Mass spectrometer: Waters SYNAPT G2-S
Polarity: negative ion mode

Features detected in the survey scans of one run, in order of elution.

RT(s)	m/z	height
26	574.751	1.2e2
42	145.062	1.5e3
46	119.035	2.7e3
46	308.095	2.4e3
46	143.034	2.2e3
46	127.004	1.7e3
46	159.029	1.5e3
51	180.032	2.8e3
51	110.024	1.9e3
51	141.019	1.8e3
51	115.003	1.8e3
51	241.001	1.3e3
51	337.073	1.1e3
51	353.065	8.7e2
54	153.030	2.2e3
54	189.003	2.0e3
59	468.866	1.6e3
59	396.997	1.2e3
59	209.926	5.8e2
63	348.920	3.3e3
63	151.026	3.0e3
63	130.050	1.3e3
63	354.928	1.1e3
63	213.000	1.1e3
63	182.027	5.2e2
63	169.013	4.8e2
66	369.001	1.8e3
66	343.023	1.6e3
66	160.060	1.6e3
66	270.948	1.1e3
66	292.955	1.0e3
66	284.085	1.0e3
66	458.032	8.7e2
66	390.981	8.1e2
66	200.055	6.5e2
66	342.077	5.2e2
66	212.000	3.7e2
66	277.079	3.4e2
71	342.937	3.0e3
71	359.093	2.8e3
71	440.005	2.7e3
71	291.015	2.0e3
71	188.055	1.8e3
71	394.129	1.3e3
71	324.926	1.1e3
71	327.080	7.3e2
71	352.110	6.4e2
71	349.014	4.8e2
71	389.003	4.8e2
75	157.013	3.1e3
75	236.967	1.5e3
75	463.097	1.3e3
75	245.091	1.2e3
75	333.963	9.4e2
75	404.021	5.6e2
75	246.095	4.1e2
75	334.101	3.7e2
79	301.052	3.1e3
79	234.001	3.1e3
79	245.112	2.8e3
79	243.990	2.7e3
79	257.075	2.4e3
79	248.966	1.3e3
79	314.939	1.2e3
79	539.055	8.7e2
79	212.019	7.2e2
79	397.069	6.2e2
79	227.102	5.3e2
79	172.061	4.8e2
79	331.965	3.6e2
83	444.016	3.1e3
83	258.042	2.7e3
83	267.071	2.6e3
83	289.053	2.6e3
83	232.974	2.4e3
83	463.010	1.9e3
83	267.094	1.7e3
83	290.085	9.1e2
83	269.062	8.2e2
83	484.992	6.4e2
83	177.040	5.5e2
83	216.918	4.4e2
83	146.024	4.1e2
83	186.929	3.1e2
88	198.039	3.3e3
88	202.017	1.9e3
88	242.065	1.0e3
88	350.045	9.5e2
88	289.084	7.5e2
88	451.099	7.2e2
88	297.080	3.8e2
91	108.046	2.4e3
91	163.060	2.2e3
91	135.030	2.0e3
91	103.040	1.7e3
91	116.928	5.2e2
95	317.047	3.1e3
95	143.035	3.0e3
95	173.092	2.5e3
95	311.035	1.6e3
95	321.078	1.1e3
99	298.039	2.5e3
99	157.076	2.4e3
99	187.108	1.8e3
99	122.024	1.2e3
99	260.001	1.0e3
99	395.041	9.9e2
99	503.059	9.2e2
99	305.049	9.1e2
99	382.168	8.7e2
99	155.034	6.4e2
103	164.071	2.9e3
103	216.032	2.4e3
103	307.043	2.4e3
103	159.065	2.0e3
103	266.068	1.7e3
103	203.996	8.1e2
108	342.078	3.1e3
108	287.075	2.3e3
111	445.092	2.9e3
111	276.052	2.6e3
111	377.102	2.5e3
111	187.060	1.9e3
111	365.103	1.9e3
111	173.008	1.6e3
111	157.014	1.2e3
111	227.054	1.1e3
116	322.093	3.0e3
116	189.076	3.0e3
116	124.016	2.6e3
116	183.029	2.0e3
116	143.071	1.6e3
120	433.129	2.9e3
120	355.060	2.5e3
120	367.063	2.5e3
120	415.082	2.5e3
120	351.125	2.4e3
120	231.086	2.0e3
120	275.111	2.0e3
120	233.101	1.8e3
120	403.118	1.6e3
120	129.056	1.2e3
123	417.133	2.8e3
123	431.149	2.3e3
123	385.073	2.0e3
123	455.113	1.7e3
128	387.125	2.9e3
128	333.025	2.8e3
128	386.105	2.5e3
128	220.062	1.9e3
128	407.148	1.6e3
128	171.065	1.3e3
132	119.051	2.9e3
132	404.158	1.9e3
137	191.033	2.7e3
137	429.132	2.6e3
137	230.102	2.6e3
137	425.102	1.6e3
137	467.108	1.1e3
145	443.149	2.0e3
145	299.019	1.9e3
145	461.194	1.7e3
145	197.128	1.7e3
145	402.144	1.6e3
145	331.098	1.2e3
145	185.081	1.1e3
145	433.165	1.0e3
149	419.149	3.1e3
149	122.037	2.4e3
149	332.113	2.4e3
149	463.210	1.6e3
153	318.098	2.8e3
153	257.100	2.6e3
153	308.114	2.4e3
153	345.114	1.5e3
158	439.117	3.1e3
158	393.170	2.2e3
158	103.004	2.1e3
158	183.102	2.0e3
158	351.143	1.9e3
158	157.013	1.5e3
170	637.182	2.4e3
170	330.097	2.4e3
170	677.208	2.3e3
174	363.125	2.7e3
178	477.095	2.4e3
178	569.120	1.4e3
182	370.091	3.2e3
182	271.062	2.8e3
182	399.124	2.7e3
182	417.171	1.4e3
182	435.181	1.2e3
182	457.163	1.2e3
186	221.078	2.8e3
186	213.112	1.8e3
186	280.116	1.7e3
186	469.125	1.5e3
186	333.152	1.3e3
186	473.194	1.0e3
186	191.019	9.2e2
